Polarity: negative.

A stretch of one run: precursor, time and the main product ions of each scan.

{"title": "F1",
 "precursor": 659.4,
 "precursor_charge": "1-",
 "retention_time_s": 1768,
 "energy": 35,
 "peak_list": [[599.4, 100], [600.3, 27]]}

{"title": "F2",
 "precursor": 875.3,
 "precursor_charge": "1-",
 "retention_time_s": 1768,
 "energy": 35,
 "peak_list": [[625.6, 5], [668.1, 8], [710.0, 21], [727.8, 100], [828.2, 20], [828.9, 61]]}

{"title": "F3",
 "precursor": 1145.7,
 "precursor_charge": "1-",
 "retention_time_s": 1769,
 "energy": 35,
 "peak_list": [[719.3, 7], [925.3, 14], [969.1, 7], [980.0, 8], [1041.1, 100], [1052.4, 6], [1064.5, 7], [1078.4, 7], [1081.5, 18], [1093.7, 10], [1097.4, 28], [1098.9, 48], [1099.8, 14], [1122.4, 14]]}

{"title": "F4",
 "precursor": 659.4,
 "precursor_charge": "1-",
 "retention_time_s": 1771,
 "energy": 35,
 "peak_list": [[599.4, 100], [600.3, 27]]}

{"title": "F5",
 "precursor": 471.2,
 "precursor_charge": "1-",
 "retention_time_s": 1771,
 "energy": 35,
 "peak_list": [[263.0, 48], [264.1, 6], [424.8, 100], [425.9, 5]]}

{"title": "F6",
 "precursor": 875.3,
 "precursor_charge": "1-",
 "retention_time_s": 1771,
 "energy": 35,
 "peak_list": [[625.8, 5], [668.2, 8], [710.0, 28], [727.3, 6], [727.9, 100], [828.7, 89]]}

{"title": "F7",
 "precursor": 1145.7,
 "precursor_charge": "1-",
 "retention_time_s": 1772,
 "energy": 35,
 "peak_list": [[699.9, 6], [726.2, 6], [857.2, 10], [1041.2, 100], [1081.3, 27], [1096.7, 12], [1097.5, 8], [1099.1, 21], [1110.6, 6], [1113.0, 7], [1121.8, 8], [1122.4, 6], [1125.4, 7], [1128.4, 7]]}

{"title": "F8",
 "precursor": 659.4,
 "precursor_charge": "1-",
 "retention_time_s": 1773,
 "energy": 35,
 "peak_list": [[599.3, 100], [600.3, 31]]}

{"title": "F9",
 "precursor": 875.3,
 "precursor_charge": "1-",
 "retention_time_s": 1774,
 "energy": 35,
 "peak_list": [[625.8, 4], [668.1, 8], [710.0, 19], [727.8, 100], [828.7, 75]]}

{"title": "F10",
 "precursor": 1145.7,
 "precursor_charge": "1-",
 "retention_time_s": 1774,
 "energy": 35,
 "peak_list": [[920.3, 12], [929.7, 7], [1041.0, 100], [1052.4, 8], [1081.2, 31], [1082.2, 14], [1086.5, 10], [1097.5, 8], [1098.4, 31], [1099.3, 20], [1107.6, 28], [1114.2, 15], [1123.2, 32], [1128.6, 8]]}

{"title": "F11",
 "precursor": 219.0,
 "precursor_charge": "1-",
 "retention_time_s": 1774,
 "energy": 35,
 "peak_list": [[160.9, 100], [161.9, 6]]}

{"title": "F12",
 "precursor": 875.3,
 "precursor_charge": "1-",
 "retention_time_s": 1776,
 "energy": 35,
 "peak_list": [[625.8, 5], [668.2, 10], [710.0, 26], [727.9, 100], [828.1, 9], [828.7, 84]]}

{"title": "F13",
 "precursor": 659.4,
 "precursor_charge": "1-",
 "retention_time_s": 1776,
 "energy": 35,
 "peak_list": [[599.3, 100], [600.4, 37]]}

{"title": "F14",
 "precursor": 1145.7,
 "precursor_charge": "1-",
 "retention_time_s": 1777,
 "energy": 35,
 "peak_list": [[1041.1, 100], [1052.6, 8], [1097.5, 6], [1099.1, 42], [1103.5, 5], [1124.9, 9]]}

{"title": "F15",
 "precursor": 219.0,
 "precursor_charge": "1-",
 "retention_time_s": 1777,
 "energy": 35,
 "peak_list": [[160.9, 100], [162.0, 6]]}

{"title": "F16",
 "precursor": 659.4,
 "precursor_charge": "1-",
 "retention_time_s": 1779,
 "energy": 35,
 "peak_list": [[599.4, 100], [600.3, 31]]}

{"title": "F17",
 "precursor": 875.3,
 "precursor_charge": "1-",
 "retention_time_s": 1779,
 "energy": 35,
 "peak_list": [[668.2, 11], [710.1, 27], [727.9, 100], [828.8, 85]]}

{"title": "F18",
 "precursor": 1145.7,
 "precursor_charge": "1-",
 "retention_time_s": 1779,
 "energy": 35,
 "peak_list": [[631.4, 7], [776.1, 9], [837.5, 13], [857.1, 7], [1036.0, 7], [1041.2, 100], [1069.8, 8], [1081.4, 25], [1096.4, 8], [1097.5, 14], [1098.8, 77], [1100.0, 13], [1111.2, 9], [1128.1, 17]]}

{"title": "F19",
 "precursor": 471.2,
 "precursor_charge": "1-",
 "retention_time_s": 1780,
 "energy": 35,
 "peak_list": [[263.1, 7], [424.8, 100]]}

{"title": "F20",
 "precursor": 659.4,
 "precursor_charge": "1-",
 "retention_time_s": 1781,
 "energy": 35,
 "peak_list": [[599.3, 100], [600.4, 35]]}

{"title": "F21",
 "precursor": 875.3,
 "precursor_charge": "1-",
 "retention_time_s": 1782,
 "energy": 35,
 "peak_list": [[625.7, 5], [668.2, 10], [710.0, 22], [727.8, 100], [828.7, 80]]}

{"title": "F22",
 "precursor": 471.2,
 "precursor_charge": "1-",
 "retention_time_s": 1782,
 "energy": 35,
 "peak_list": [[263.0, 5], [424.8, 100], [426.9, 5]]}

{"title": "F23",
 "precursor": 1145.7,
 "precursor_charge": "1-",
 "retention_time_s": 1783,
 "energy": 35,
 "peak_list": [[931.8, 12], [1040.7, 15], [1041.4, 100], [1056.4, 11], [1062.7, 11], [1066.9, 10], [1081.1, 38], [1096.4, 20], [1097.3, 52], [1098.2, 32], [1098.9, 71], [1099.5, 16], [1117.0, 18], [1125.1, 17]]}

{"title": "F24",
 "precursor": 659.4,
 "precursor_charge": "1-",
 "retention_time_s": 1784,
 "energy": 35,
 "peak_list": [[599.3, 100], [600.4, 29]]}

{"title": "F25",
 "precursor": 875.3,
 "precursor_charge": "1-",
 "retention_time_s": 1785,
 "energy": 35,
 "peak_list": [[668.1, 10], [710.0, 24], [727.8, 100], [828.1, 7], [828.8, 74]]}

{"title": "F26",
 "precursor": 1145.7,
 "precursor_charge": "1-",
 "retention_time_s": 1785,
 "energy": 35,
 "peak_list": [[699.3, 12], [710.2, 6], [730.0, 6], [857.4, 7], [907.2, 8], [983.0, 10], [992.0, 10], [1041.2, 100], [1081.6, 15], [1097.3, 65], [1098.3, 66], [1099.2, 52], [1128.2, 12], [1145.4, 13]]}

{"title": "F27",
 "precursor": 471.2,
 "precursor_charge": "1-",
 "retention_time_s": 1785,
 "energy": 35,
 "peak_list": [[263.0, 4], [424.8, 100], [426.8, 7]]}

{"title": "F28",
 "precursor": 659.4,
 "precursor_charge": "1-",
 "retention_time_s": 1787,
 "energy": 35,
 "peak_list": [[599.3, 100], [600.3, 31]]}

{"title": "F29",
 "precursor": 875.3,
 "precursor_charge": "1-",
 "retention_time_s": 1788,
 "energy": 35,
 "peak_list": [[668.2, 10], [710.0, 19], [727.8, 100], [828.0, 6], [828.8, 77]]}

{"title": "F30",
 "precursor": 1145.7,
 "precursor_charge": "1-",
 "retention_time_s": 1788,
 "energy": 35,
 "peak_list": [[836.7, 9], [926.6, 7], [973.4, 10], [1012.9, 6], [1041.2, 100], [1079.4, 5], [1081.3, 21], [1096.5, 8], [1097.5, 64], [1098.4, 47], [1099.3, 33], [1100.4, 9], [1122.2, 13], [1126.2, 7]]}

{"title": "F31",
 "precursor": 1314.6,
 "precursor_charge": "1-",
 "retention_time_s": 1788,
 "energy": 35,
 "peak_list": [[1268.4, 100]]}

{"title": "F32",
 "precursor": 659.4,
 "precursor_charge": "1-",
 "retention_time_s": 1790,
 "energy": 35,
 "peak_list": [[599.3, 100], [600.3, 38]]}

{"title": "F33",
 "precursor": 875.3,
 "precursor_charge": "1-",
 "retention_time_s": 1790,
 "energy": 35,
 "peak_list": [[625.7, 6], [668.2, 12], [709.9, 23], [727.8, 100], [828.2, 14], [828.8, 74]]}

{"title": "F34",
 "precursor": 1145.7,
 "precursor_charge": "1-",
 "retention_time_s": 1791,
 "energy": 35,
 "peak_list": [[833.5, 6], [857.5, 8], [935.0, 10], [1041.1, 100], [1041.7, 13], [1044.2, 9], [1081.6, 49], [1084.9, 8], [1086.2, 6], [1098.0, 61], [1099.0, 50], [1101.1, 7], [1105.3, 13], [1124.1, 10]]}

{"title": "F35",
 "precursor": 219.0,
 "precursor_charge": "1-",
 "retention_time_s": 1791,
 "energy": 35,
 "peak_list": [[160.9, 100], [161.9, 6]]}

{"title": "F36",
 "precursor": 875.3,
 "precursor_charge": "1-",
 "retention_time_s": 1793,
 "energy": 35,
 "peak_list": [[625.7, 6], [668.2, 12], [710.1, 22], [727.3, 15], [727.9, 100], [828.7, 98]]}

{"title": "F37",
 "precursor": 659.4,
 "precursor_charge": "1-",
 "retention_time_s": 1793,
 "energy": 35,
 "peak_list": [[599.4, 100], [600.4, 31]]}

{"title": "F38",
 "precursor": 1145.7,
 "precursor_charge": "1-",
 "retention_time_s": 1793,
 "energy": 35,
 "peak_list": [[463.0, 15], [857.3, 12], [917.5, 14], [943.5, 16], [1041.3, 100], [1080.2, 17], [1081.4, 32], [1097.3, 27], [1098.2, 42], [1099.0, 46], [1101.3, 14], [1105.2, 13], [1108.5, 18], [1127.4, 15]]}

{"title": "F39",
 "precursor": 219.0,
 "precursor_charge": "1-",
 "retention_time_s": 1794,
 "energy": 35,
 "peak_list": [[160.9, 100], [161.9, 5]]}

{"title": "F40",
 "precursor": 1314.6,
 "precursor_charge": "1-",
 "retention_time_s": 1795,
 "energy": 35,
 "peak_list": [[1268.3, 100]]}

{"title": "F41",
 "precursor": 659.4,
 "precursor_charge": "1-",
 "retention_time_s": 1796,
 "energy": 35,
 "peak_list": [[599.3, 100], [600.4, 29]]}

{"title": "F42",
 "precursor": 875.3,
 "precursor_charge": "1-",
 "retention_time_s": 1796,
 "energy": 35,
 "peak_list": [[668.1, 11], [710.1, 22], [727.9, 100], [828.8, 91]]}

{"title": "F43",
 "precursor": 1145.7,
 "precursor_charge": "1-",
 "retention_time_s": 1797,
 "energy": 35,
 "peak_list": [[797.0, 9], [879.3, 7], [981.3, 7], [995.6, 7], [1041.2, 100], [1047.8, 7], [1069.5, 8], [1081.4, 15], [1097.1, 17], [1098.5, 33], [1099.2, 30], [1101.2, 11], [1103.6, 8], [1127.3, 7]]}

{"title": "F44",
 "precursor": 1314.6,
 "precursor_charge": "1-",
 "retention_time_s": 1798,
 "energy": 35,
 "peak_list": [[1268.3, 100]]}

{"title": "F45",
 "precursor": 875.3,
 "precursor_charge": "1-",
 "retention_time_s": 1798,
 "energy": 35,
 "peak_list": [[625.8, 5], [668.1, 9], [710.0, 17], [727.8, 100], [828.2, 15], [828.9, 68]]}

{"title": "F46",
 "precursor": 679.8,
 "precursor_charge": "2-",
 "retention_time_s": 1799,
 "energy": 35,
 "peak_list": [[656.6, 100], [658.0, 5], [1268.3, 37], [1269.3, 21], [1313.9, 5]]}

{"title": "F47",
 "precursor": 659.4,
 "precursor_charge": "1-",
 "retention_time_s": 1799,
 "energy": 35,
 "peak_list": [[599.3, 100], [600.3, 33]]}

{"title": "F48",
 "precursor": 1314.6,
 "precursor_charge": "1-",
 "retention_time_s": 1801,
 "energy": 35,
 "peak_list": [[1268.3, 100]]}

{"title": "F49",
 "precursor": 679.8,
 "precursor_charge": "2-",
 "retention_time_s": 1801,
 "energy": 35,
 "peak_list": [[656.7, 100], [1268.3, 35], [1269.3, 17]]}

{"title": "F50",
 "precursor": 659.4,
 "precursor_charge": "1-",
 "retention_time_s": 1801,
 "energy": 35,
 "peak_list": [[599.3, 100], [600.3, 34]]}

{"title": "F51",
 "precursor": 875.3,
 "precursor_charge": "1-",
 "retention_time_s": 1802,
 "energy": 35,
 "peak_list": [[668.1, 10], [710.0, 22], [727.8, 100], [828.3, 25], [828.9, 67]]}

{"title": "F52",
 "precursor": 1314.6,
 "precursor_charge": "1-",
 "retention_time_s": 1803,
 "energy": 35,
 "peak_list": [[1268.3, 100]]}

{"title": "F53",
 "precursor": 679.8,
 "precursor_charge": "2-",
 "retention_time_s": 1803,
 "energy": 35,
 "peak_list": [[656.7, 100], [657.9, 4], [1136.4, 4], [1268.4, 34], [1269.4, 18]]}

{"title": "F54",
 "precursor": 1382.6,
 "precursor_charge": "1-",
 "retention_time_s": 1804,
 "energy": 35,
 "peak_list": [[1268.3, 6], [1336.2, 100]]}

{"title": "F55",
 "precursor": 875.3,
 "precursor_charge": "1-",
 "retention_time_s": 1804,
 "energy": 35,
 "peak_list": [[625.7, 4], [668.2, 11], [709.9, 24], [727.8, 100], [828.2, 13], [828.8, 73]]}

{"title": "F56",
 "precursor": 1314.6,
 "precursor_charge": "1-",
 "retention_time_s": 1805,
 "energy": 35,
 "peak_list": [[1268.3, 100]]}

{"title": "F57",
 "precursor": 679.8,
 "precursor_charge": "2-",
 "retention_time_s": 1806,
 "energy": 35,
 "peak_list": [[656.7, 100], [1136.3, 5], [1268.3, 28], [1269.3, 16], [1314.0, 5]]}

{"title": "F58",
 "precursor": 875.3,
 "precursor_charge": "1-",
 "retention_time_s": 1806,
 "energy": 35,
 "peak_list": [[668.2, 8], [710.0, 21], [727.8, 100], [828.2, 11], [828.8, 69]]}

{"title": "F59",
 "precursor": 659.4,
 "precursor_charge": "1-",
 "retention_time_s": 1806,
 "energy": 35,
 "peak_list": [[599.3, 100], [600.3, 34]]}

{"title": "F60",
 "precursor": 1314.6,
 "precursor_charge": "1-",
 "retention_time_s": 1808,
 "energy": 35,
 "peak_list": [[1268.3, 100]]}
